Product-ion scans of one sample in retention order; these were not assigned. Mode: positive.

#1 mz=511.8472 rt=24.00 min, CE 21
strong (>30%): 54.944 89.083 95.863 158.923 190.870 228.026 302.340 322.043

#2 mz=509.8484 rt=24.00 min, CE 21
strong (>30%): 55.627 98.397 109.757 117.462 166.738 263.447 264.614 333.315 386.286 389.149

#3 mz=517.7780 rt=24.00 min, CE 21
strong (>30%): 61.046 131.997 202.911 251.229 370.916 385.103 507.286 508.474

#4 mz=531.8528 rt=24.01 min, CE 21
strong (>30%): 61.278 87.025 119.382 167.416 380.108

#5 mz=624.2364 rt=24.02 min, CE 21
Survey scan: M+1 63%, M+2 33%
strong (>30%): 202.078 624.235
medium (5-30%): 203.086 225.044 239.095 295.104

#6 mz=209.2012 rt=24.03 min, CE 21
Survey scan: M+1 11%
strong (>30%): 209.201
medium (5-30%): 202.078

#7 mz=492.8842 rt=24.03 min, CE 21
strong (>30%): 102.128 158.964 202.077 492.883
medium (5-30%): 55.950 63.955 90.977 141.148 176.022 220.935 250.894 356.911 430.420

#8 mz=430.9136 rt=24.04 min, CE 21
strong (>30%): 158.964 202.078
medium (5-30%): 55.947 73.049 208.954 213.110 365.830

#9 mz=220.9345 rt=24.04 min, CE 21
strong (>30%): 90.977 202.077
medium (5-30%): 165.055 220.934

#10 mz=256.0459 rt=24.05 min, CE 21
strong (>30%): 194.009 202.078 256.046
medium (5-30%): 63.947 76.969 77.987 123.101 128.918 141.093 249.970

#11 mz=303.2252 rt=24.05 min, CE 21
strong (>30%): 102.128 202.077
medium (5-30%): 56.932 203.083 214.198 289.126

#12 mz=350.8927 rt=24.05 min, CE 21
strong (>30%): 202.078 350.892
medium (5-30%): 148.182 296.370 309.837 309.944

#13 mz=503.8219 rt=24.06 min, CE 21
strong (>30%): 95.043 229.899 342.218 377.034 415.036

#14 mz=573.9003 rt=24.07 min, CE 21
strong (>30%): 203.085
medium (5-30%): 73.481 74.857 83.125 94.501 112.456 120.836 133.441 219.413 255.913 320.575 358.518

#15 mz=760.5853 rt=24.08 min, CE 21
strong (>30%): 184.073 299.062 760.586
medium (5-30%): 149.045 215.965 221.085 239.095 281.052 300.062 301.061 302.743 357.068 359.029 417.037 429.086 431.091 476.201 505.106

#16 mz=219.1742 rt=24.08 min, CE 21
strong (>30%): 219.174
medium (5-30%): 58.072 174.856

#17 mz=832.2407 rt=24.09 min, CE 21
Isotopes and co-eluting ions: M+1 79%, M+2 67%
strong (>30%): 355.070 832.240
medium (5-30%): 221.084 239.095 299.062 319.240 359.028
weak (<5%): 88.047 167.056 256.044 281.052 511.128 647.750

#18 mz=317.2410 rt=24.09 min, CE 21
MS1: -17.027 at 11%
strong (>30%): 102.128 108.149
medium (5-30%): 133.870

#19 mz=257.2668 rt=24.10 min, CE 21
strong (>30%): 257.267
medium (5-30%): 59.922 63.884 76.106 194.984 196.005 219.082 243.945

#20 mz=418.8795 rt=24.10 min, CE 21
strong (>30%): 65.000 71.086 96.997 116.080 210.054 225.832 396.188

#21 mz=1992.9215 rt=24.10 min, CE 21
strong (>30%): 203.085
medium (5-30%): 154.150 161.313 187.591 189.843 524.959 880.689 885.672 1778.055

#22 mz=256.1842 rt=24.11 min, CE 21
strong (>30%): 256.184
medium (5-30%): 194.010
weak (<5%): 51.060 63.883 68.933 104.099 119.833

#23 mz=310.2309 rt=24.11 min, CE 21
strong (>30%): 207.186 310.231
medium (5-30%): 52.854 55.156 110.231 131.222 145.700 204.497

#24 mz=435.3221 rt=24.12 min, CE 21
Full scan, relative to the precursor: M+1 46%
strong (>30%): 50.999 51.674 70.339 75.625 106.740 149.180 152.967

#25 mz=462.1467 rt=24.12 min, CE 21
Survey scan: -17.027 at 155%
strong (>30%): 102.116 146.867 161.149 181.050 270.987 310.135 342.090 410.410 410.990 419.493

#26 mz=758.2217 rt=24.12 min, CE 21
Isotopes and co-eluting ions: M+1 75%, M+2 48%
strong (>30%): 758.221
medium (5-30%): 149.045 167.055 184.073 221.085 225.044 239.095 281.051 299.062 355.070 359.029 415.038 429.089 503.107
weak (<5%): 104.063 341.018 400.687 627.375

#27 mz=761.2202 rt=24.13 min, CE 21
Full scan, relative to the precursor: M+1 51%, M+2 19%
strong (>30%): 184.073 203.085 761.220
medium (5-30%): 84.074 113.019 300.063

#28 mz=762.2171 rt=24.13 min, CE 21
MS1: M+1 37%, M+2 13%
strong (>30%): 762.221
medium (5-30%): 88.075 184.074 195.967 215.017 298.963 301.061 708.951 752.174

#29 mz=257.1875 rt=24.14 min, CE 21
strong (>30%): 203.086 257.188
medium (5-30%): 239.857

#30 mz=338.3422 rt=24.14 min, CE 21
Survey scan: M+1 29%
strong (>30%): 338.342
medium (5-30%): 129.828 158.913 265.751 300.691

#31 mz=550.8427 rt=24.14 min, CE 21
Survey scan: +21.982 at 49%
strong (>30%): 72.889 80.948 81.050 89.074 127.104 153.807 177.088 508.421 536.633

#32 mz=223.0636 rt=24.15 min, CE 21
strong (>30%): 223.063
medium (5-30%): 63.059 149.023 155.172 173.068 209.128

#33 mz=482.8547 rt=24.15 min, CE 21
strong (>30%): 203.086
medium (5-30%): 57.949 64.966 80.948 255.263 314.066

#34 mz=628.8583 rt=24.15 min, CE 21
strong (>30%): 203.085
medium (5-30%): 82.923 117.844 140.038 152.129 253.956 311.062 348.095 356.910 458.199 472.734 492.885 559.002

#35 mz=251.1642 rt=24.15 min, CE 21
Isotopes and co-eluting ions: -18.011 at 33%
strong (>30%): 251.164
medium (5-30%): 98.984 211.820

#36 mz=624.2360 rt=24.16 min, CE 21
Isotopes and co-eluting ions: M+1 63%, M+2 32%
strong (>30%): 203.086 624.235
medium (5-30%): 98.026 221.085 253.912 341.878 466.230

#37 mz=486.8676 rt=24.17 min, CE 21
strong (>30%): 203.086
medium (5-30%): 53.026 75.956 89.936 93.044 100.104 114.896 123.138 202.066 228.163 330.130 334.197 352.015 384.873 385.678 431.122

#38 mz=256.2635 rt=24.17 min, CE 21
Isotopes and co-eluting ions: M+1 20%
strong (>30%): 256.263
medium (5-30%): 194.009
weak (<5%): 58.959 64.939 79.043 90.097 162.080 170.873 186.971 225.089

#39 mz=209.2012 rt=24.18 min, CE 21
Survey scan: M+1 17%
strong (>30%): 209.201
weak (<5%): 80.925 92.026

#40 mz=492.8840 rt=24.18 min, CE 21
strong (>30%): 102.128 158.964 492.883
medium (5-30%): 63.066 80.892 173.959 183.934 214.171 226.111 348.735 349.713 356.908

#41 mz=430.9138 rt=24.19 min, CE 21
strong (>30%): 98.984 158.964 203.085 294.879
medium (5-30%): 51.903 152.964 156.950 350.957

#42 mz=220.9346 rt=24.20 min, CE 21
strong (>30%): 90.977 220.935
medium (5-30%): 70.960 71.049 83.106 165.054

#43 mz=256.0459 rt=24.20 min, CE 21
strong (>30%): 194.009 256.046
medium (5-30%): 97.965 225.281

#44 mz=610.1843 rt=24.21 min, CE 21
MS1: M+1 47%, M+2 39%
strong (>30%): 203.086 355.070 610.182
medium (5-30%): 105.930 172.012 239.095 281.051 285.011 299.062 305.308 459.675

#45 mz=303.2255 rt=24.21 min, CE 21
strong (>30%): 102.128 203.085
medium (5-30%): 77.965 174.850 263.911

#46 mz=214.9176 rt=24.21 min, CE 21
strong (>30%): 56.071 74.071 74.097 96.961 154.159 183.926 202.066 203.850 214.918

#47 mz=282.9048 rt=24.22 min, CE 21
strong (>30%): 203.085 282.905
medium (5-30%): 188.919 227.935 238.179

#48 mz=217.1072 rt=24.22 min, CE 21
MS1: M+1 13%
strong (>30%): 217.106
medium (5-30%): 137.855 146.851 154.926 155.070 157.942 173.081

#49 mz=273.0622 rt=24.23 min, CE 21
strong (>30%): 202.078
medium (5-30%): 66.005 140.913 164.211 173.047 203.084

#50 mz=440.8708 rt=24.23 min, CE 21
strong (>30%): 202.078
medium (5-30%): 54.977 120.076 217.064 304.107

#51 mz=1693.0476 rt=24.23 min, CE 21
strong (>30%): 202.078
medium (5-30%): 187.302 188.198 234.231 264.925 269.462 273.469 297.271 899.272 926.725 991.606 1184.309 1287.905 1562.506 1653.707

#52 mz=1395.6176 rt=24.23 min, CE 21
strong (>30%): 202.078
medium (5-30%): 203.086 253.946 283.849 296.684 445.380

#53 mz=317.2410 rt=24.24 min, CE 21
strong (>30%): 102.128 202.078
medium (5-30%): 114.101 141.876 203.085 255.183 299.162 308.265

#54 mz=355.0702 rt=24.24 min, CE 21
strong (>30%): 202.078 355.070
medium (5-30%): 73.047 111.883 183.928 203.084 260.234 285.009

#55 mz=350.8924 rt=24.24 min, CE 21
strong (>30%): 202.078
medium (5-30%): 61.917 131.148 145.863 182.051 282.906 350.895

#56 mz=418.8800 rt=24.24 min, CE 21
strong (>30%): 202.078
medium (5-30%): 51.915 77.040 85.101 124.829 184.128 201.956 282.904 337.851 418.880

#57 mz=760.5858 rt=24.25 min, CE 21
strong (>30%): 184.073 202.078 299.061 301.059 760.584
medium (5-30%): 149.045 203.084 221.084 225.044 281.051 300.062 355.070 359.028 360.030 417.033 429.088 431.089 505.105

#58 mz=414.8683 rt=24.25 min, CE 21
strong (>30%): 202.078
medium (5-30%): 75.918 80.948 161.091 203.223 219.896 253.292 257.777 313.761 330.967 414.868

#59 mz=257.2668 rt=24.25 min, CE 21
strong (>30%): 202.078 257.267
medium (5-30%): 71.956 195.012 203.082

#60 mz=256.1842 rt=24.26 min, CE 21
strong (>30%): 256.184
medium (5-30%): 194.009 202.078
weak (<5%): 117.917 151.152

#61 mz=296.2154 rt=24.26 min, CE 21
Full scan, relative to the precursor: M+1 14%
strong (>30%): 202.078 207.185 296.215
medium (5-30%): 90.977 98.892 125.107

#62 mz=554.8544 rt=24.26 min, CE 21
strong (>30%): 202.077
medium (5-30%): 103.891 122.878 155.961 203.083 301.861 302.357 412.259 462.105 554.849

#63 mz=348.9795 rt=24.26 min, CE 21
strong (>30%): 202.078
medium (5-30%): 82.945 94.128 110.890 179.046 231.965 232.210

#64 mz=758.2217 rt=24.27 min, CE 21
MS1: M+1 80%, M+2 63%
strong (>30%): 758.221
medium (5-30%): 149.045 184.073 221.085 225.043 239.095 281.051 299.062 355.070 359.027 415.037 429.089 503.108
weak (<5%): 167.055 285.010 295.103 341.020 384.130

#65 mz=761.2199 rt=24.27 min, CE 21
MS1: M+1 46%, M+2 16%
strong (>30%): 203.086 761.219
medium (5-30%): 82.097 108.996 184.073 184.944 281.050 430.089 445.030 583.859 615.880

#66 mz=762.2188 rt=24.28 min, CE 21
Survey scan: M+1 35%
strong (>30%): 184.073 762.217
medium (5-30%): 682.087 719.842

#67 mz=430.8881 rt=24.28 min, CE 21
strong (>30%): 87.088 87.988 140.040 151.021 158.964 208.953 314.671 349.298 398.735

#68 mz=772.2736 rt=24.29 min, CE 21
strong (>30%): 203.085
medium (5-30%): 98.933 262.027 263.162 289.011 451.009 477.671 628.765 639.673 685.135 772.271

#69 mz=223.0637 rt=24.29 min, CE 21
strong (>30%): 149.024 223.064
medium (5-30%): 164.921

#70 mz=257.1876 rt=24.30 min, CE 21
strong (>30%): 257.187
medium (5-30%): 73.959 195.012 208.044 226.112

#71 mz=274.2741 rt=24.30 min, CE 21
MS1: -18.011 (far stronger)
strong (>30%): 274.274
medium (5-30%): 53.887 61.184 69.529 75.621 76.256 83.894 101.384 197.715 233.566 247.661

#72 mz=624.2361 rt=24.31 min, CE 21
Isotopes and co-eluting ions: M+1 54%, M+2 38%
strong (>30%): 203.085
medium (5-30%): 95.906 221.085 225.043 295.105 306.232 398.300 405.324 487.227 531.777 624.236

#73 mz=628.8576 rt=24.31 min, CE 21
strong (>30%): 79.982 87.052 88.938 125.829 158.203 158.964 172.068 264.044 300.876 349.269 486.479 491.874 492.882

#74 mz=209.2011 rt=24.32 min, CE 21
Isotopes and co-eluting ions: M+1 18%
strong (>30%): 209.201
weak (<5%): 46.904

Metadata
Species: Homo sapiens; human cytomegalovirus
Mass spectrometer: Thermo Orbitrap Exploris 240
Study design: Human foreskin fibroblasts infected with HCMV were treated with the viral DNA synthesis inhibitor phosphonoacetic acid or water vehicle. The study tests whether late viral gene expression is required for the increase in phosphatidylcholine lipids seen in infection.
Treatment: HCMV infection with phosphonoacetic acid
Time: 72 hours post infection
Method: positive mode, reversed phase C18
Material: cultured primary fibroblast cells
Dose: 100 ug/mL
Strain: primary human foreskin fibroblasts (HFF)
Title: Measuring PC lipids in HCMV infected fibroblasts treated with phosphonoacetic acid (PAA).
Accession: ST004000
